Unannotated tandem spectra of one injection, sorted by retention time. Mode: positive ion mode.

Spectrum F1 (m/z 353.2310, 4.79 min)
<pre>
353.2351/61
351.2128/100
338.1798/11
333.2272/15
324.6932/15
324.2231/9
321.1886/13
315.1813/10
315.0526/9
301.0905/9
289.2118/9
282.1112/13
281.0397/9
265.2359/9
264.1730/14
263.1609/12
239.1370/10
201.1565/9
199.1554/9
181.1209/13
157.0011/11
137.1286/8
133.0991/11
119.0814/9
116.0787/11
113.0612/11
99.0818/11
97.0909/9
</pre>

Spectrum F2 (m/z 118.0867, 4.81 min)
<pre>
118.0865/100
98.9789/10
</pre>

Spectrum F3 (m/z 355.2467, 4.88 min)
<pre>
355.2502/100
353.2289/41
353.1877/5
336.2571/7
335.1891/3
328.1366/3
319.2415/3
305.1303/10
304.2339/3
295.1473/3
292.7020/2
288.1704/2
287.1205/8
273.1046/3
261.1864/3
256.2166/3
213.1666/3
199.1438/3
195.1352/4
185.1325/4
179.1105/3
173.1371/4
165.0918/5
155.0800/3
147.1130/3
137.0606/4
131.0865/3
86.0702/2
</pre>

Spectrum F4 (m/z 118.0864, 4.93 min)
<pre>
118.1212/19
118.0867/100
118.0665/10
117.0722/20
</pre>

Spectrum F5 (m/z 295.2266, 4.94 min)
<pre>
295.2227/72
293.1949/44
288.1909/46
285.1690/58
284.0796/56
278.1848/58
277.2110/75
277.1406/49
276.1490/53
275.1636/49
273.1485/60
267.1133/49
264.1774/79
253.1105/49
251.1724/54
243.1056/54
189.1062/82
177.1236/53
176.0395/61
167.1414/44
153.1183/47
151.1118/100
147.1162/49
123.0795/49
110.0796/75
109.1039/77
99.0828/81
93.0677/42
</pre>

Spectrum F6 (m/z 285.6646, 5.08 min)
<pre>
283.1605/22
274.1473/15
272.1545/94
269.1879/10
263.1538/18
262.8687/9
260.1474/76
254.1448/18
251.1366/29
251.0920/16
245.1391/14
242.1341/70
233.1274/43
225.1230/12
224.1243/100
218.1236/12
216.1226/10
215.1218/55
206.1133/48
203.1107/11
196.0926/15
191.1026/15
187.1135/9
185.1340/10
184.0896/10
159.1148/15
143.0851/12
139.0097/11
</pre>

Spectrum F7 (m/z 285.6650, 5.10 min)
<pre>
283.1612/13
274.1626/29
272.1557/44
263.1476/19
260.1449/25
254.1441/20
253.1938/5
251.1398/52
245.1402/11
242.1361/40
233.1283/32
226.1228/6
226.0813/5
225.1263/7
224.1234/100
217.1182/5
217.0606/6
215.1183/52
206.1163/18
197.1001/8
196.1071/10
191.1005/7
185.1296/5
181.0874/7
171.1382/6
161.0694/5
159.1219/6
105.0727/6
</pre>

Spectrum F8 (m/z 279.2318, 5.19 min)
<pre>
279.2295/100
269.9966/9
269.1975/7
267.0182/9
260.1920/6
260.1423/9
247.2544/12
239.0872/12
237.1471/9
219.2107/8
216.7494/10
205.1550/7
205.0723/7
187.1497/7
183.1320/12
181.0396/8
175.0924/8
158.0772/7
145.0997/10
134.1027/10
131.1063/9
111.1218/7
95.0862/16
93.0700/6
88.0403/9
84.9604/9
81.0685/10
80.0528/9
</pre>

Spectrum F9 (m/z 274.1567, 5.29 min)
<pre>
272.2080/14
272.1645/32
264.8231/12
264.1407/29
263.3111/15
263.1490/100
262.8351/19
259.1743/52
257.7655/19
255.1567/29
254.1554/16
254.1090/19
253.8302/13
251.1397/18
245.1477/13
245.0874/14
243.1158/13
233.1261/65
227.1286/24
225.1096/12
224.1249/42
224.1006/16
219.1019/14
160.1193/12
159.1232/13
148.0679/14
146.0512/16
113.9666/20
</pre>

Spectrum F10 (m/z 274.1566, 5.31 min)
<pre>
272.1539/53
264.1336/20
263.1490/59
260.1431/59
255.1694/23
253.1311/22
245.1407/42
243.1707/26
235.1163/44
233.1313/32
227.1252/28
224.1278/100
215.1164/44
196.0946/20
193.9716/20
189.1723/22
187.0963/39
178.0992/20
171.1147/20
168.1440/22
161.1319/24
148.0225/20
137.0232/20
119.0873/37
116.0022/22
98.9785/22
95.0863/56
85.0669/24
</pre>

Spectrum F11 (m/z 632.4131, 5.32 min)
<pre>
632.4127/100
630.2821/17
623.9190/13
612.3975/13
605.9556/11
605.3804/12
601.3817/10
557.4656/12
493.2040/12
492.2227/35
468.2433/11
465.2544/17
447.2489/26
447.1815/11
432.2780/11
432.1885/21
429.2303/17
373.2776/12
355.2636/33
277.1362/14
273.1240/12
215.1870/10
202.0911/10
189.1658/17
183.1107/12
181.0832/11
120.0798/11
86.0975/17
</pre>

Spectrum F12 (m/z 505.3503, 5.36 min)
<pre>
505.3438/88
503.3315/75
503.2854/43
502.3160/54
489.3235/71
487.3397/37
487.3026/62
485.2886/55
471.3094/36
469.3257/100
468.3028/42
459.3484/48
457.3300/32
451.3125/73
449.3075/48
433.3155/47
423.3250/47
205.1532/36
199.1445/75
193.1583/32
189.1611/44
175.1462/90
159.1166/48
149.0561/34
145.1003/45
143.0827/32
119.0863/48
86.0959/35
</pre>

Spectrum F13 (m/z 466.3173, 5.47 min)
<pre>
466.3184/100
464.2638/8
463.7266/8
463.2893/8
449.2708/10
446.2367/9
429.2354/10
412.1968/10
410.2925/8
408.2705/8
364.1289/11
305.2025/26
271.2370/8
239.1880/8
228.1296/9
227.1405/11
219.1156/8
205.1024/9
201.1283/12
177.0563/10
157.1130/10
151.1419/8
137.0603/8
135.0515/8
133.1057/25
123.0436/24
121.1005/11
110.0995/8
</pre>

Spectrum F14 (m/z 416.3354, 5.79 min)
<pre>
416.3380/100
414.3005/15
400.3247/9
397.2738/8
396.0740/7
388.1617/7
387.2053/8
381.7438/7
369.2029/13
369.1633/16
359.1569/7
358.2586/13
357.2740/22
292.2101/8
281.1245/8
254.2051/9
249.1029/7
210.1817/7
175.0763/8
161.1348/11
156.1409/7
144.1035/8
139.0974/7
135.1157/12
118.0862/13
109.1030/9
109.0711/9
85.0317/11
</pre>

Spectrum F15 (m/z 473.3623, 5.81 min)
<pre>
473.3588/100
455.3534/97
439.3168/27
438.3470/29
437.3451/100
425.3360/24
419.3367/29
409.3157/27
277.1838/22
208.1772/21
205.1602/25
203.1796/44
193.1576/32
191.1419/24
189.1653/38
187.1489/44
185.1292/22
175.1463/36
173.1345/21
159.1178/38
147.1145/23
145.1017/31
135.1149/32
133.1025/54
131.0878/22
119.0843/29
107.0862/24
95.0865/48
</pre>

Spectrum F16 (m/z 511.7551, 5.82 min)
<pre>
511.7597/5
509.3542/4
509.2974/4
501.7597/4
501.2492/12
500.7465/45
500.2455/100
493.2851/4
491.7400/12
491.2401/14
482.0992/4
481.0873/10
457.3338/6
431.3570/3
425.0949/8
407.0834/4
335.0320/7
283.0571/4
279.0392/8
219.0207/3
213.0062/3
193.1601/4
175.1487/4
161.1332/8
147.1147/5
129.0580/3
123.1208/4
104.1093/4
</pre>

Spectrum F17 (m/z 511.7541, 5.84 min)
<pre>
511.7555/8
510.1599/8
509.3055/13
502.2438/11
501.2531/15
500.7461/64
500.3650/9
500.2419/100
500.1721/9
499.2869/8
497.2831/8
482.0840/9
481.0879/21
474.2860/8
473.2829/21
447.2467/11
413.3474/12
383.0947/10
335.0257/11
299.2340/8
280.0698/9
279.0374/17
237.0197/8
231.0609/11
187.1436/11
175.1541/13
133.1027/13
104.1106/8
</pre>

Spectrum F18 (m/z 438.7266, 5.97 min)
<pre>
437.1774/5
428.7239/7
428.2221/12
427.7825/5
427.7186/36
427.2168/100
421.3162/5
418.2178/11
405.3402/4
394.7607/4
353.0336/6
336.0319/8
335.0302/41
333.8981/5
332.2635/4
280.0460/5
279.0383/24
261.0269/12
215.1731/4
203.1776/4
203.0214/5
176.1518/4
175.1512/5
171.0045/4
161.1326/11
149.1348/4
138.0552/5
121.1050/7
</pre>

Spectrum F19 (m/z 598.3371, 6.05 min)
<pre>
598.3344/14
596.3259/3
580.3167/4
578.3073/3
547.2893/3
373.2757/4
355.2653/5
337.2532/3
209.0669/6
208.0594/100
191.0548/3
190.0515/22
163.0565/6
162.0547/81
161.1332/3
134.0626/4
</pre>

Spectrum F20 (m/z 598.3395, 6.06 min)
<pre>
598.3462/14
596.4122/3
596.3266/6
595.3806/3
593.2953/6
580.3223/5
576.2936/2
575.2984/4
565.2994/5
521.3015/3
474.3148/3
355.2556/8
311.1720/3
310.2748/4
308.2556/2
265.1958/3
209.0623/8
208.0599/100
201.1684/4
192.0550/5
190.0480/25
163.0569/7
162.0549/73
161.1354/4
147.1155/6
147.0541/3
133.1031/4
84.0804/2
</pre>

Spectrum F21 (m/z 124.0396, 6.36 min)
<pre>
124.0392/100
80.0484/4
</pre>

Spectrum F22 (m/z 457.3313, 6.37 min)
<pre>
457.3341/100
455.3150/33
442.3184/38
441.3412/36
439.3470/33
439.3142/22
427.3107/31
377.3244/21
315.2518/20
292.2027/19
291.1938/27
283.2393/21
263.1604/21
219.1401/32
213.1609/26
203.1780/32
193.1560/23
191.1805/30
189.1635/22
185.1310/39
175.1408/27
161.1312/28
149.1353/22
149.0932/30
135.1189/31
133.0999/31
121.1026/28
119.0861/26
</pre>

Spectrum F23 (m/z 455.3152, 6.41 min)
<pre>
453.3376/60
453.2843/37
441.3043/34
422.3253/33
418.8301/32
412.3221/31
291.1596/48
283.2266/100
213.0434/34
199.1123/35
193.1582/38
189.1633/34
187.1493/49
183.1145/38
178.0187/30
175.1444/31
173.1304/94
169.0975/39
165.0968/37
159.1146/44
157.1035/37
149.1308/46
133.0988/36
123.1170/32
123.0486/45
121.1043/37
105.0723/37
95.0864/48
</pre>

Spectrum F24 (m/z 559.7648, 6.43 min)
<pre>
556.6464/8
549.7431/8
548.7603/56
548.2565/100
543.4012/7
540.3686/9
539.7562/24
539.3254/8
481.0991/9
451.0784/14
426.2681/8
393.1628/8
369.2600/7
363.1844/10
355.2591/7
333.2672/7
306.0233/9
305.0263/11
286.0667/9
285.1104/8
279.2316/16
252.0688/10
229.1400/19
205.1964/7
189.0090/15
159.1121/14
157.1241/8
147.1158/9
</pre>

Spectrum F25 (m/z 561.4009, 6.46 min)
<pre>
561.3982/17
559.3534/23
558.3735/17
548.2587/30
543.3873/47
540.2858/11
540.0148/11
508.3757/14
507.3725/13
466.2207/15
333.2533/26
297.2389/38
279.2329/36
277.2187/12
230.1471/25
229.1412/100
211.1287/15
193.1227/20
175.1096/30
157.1024/18
148.1161/18
147.1148/31
136.0625/13
135.1162/18
131.0842/11
109.1027/16
86.0947/11
86.0717/11
</pre>

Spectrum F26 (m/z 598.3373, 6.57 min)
<pre>
598.3421/9
596.7280/13
596.2108/9
595.3821/5
595.3394/6
580.3279/8
575.3270/7
562.3212/6
477.2740/5
472.2801/4
356.2634/13
355.2618/27
336.2567/4
335.2557/14
333.0819/4
317.0564/6
289.0682/4
247.0500/4
243.0720/13
223.1723/4
209.0604/7
208.0599/100
190.0512/16
185.0116/4
166.0521/4
163.0584/9
162.0538/59
159.1197/4
</pre>

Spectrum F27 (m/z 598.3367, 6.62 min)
<pre>
580.3280/9
563.3137/2
562.3214/5
357.2694/2
356.2644/7
355.2628/41
245.1539/3
209.0613/11
208.0598/100
191.0532/3
190.0501/18
163.0582/3
162.0558/50
147.1137/3
127.0395/2
</pre>

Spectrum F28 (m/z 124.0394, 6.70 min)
<pre>
124.0394/100
84.9587/3
</pre>

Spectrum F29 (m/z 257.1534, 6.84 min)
<pre>
246.1535/36
245.1020/17
237.1391/17
235.1310/19
235.0974/16
234.1364/100
233.1315/41
231.0411/22
225.1313/19
224.1265/28
210.9697/16
203.1864/27
199.0650/29
197.1503/16
197.0515/18
190.0976/21
178.0880/18
176.1512/18
169.0885/18
168.0822/21
161.1286/21
155.9611/19
139.8790/17
135.0869/20
120.9363/17
111.0005/17
109.0970/15
83.0853/22
</pre>

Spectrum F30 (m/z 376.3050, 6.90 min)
<pre>
376.3058/100
360.1804/11
358.2798/21
357.2839/46
340.2770/15
339.2091/12
332.1281/7
328.6747/8
324.6669/8
321.2441/7
321.1493/8
310.2791/9
310.0667/9
293.0971/8
260.7983/12
227.1593/8
188.9196/6
184.0715/13
175.1255/9
165.1241/8
159.0894/7
135.1179/7
133.1034/12
123.0472/7
120.0914/8
118.0510/15
86.0972/7
76.0410/12
</pre>

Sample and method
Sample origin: Mus musculus
MS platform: maXis
Preparation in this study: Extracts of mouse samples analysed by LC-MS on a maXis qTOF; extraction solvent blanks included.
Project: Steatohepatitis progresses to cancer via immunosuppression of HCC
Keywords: HCC, NAFLD, NASH
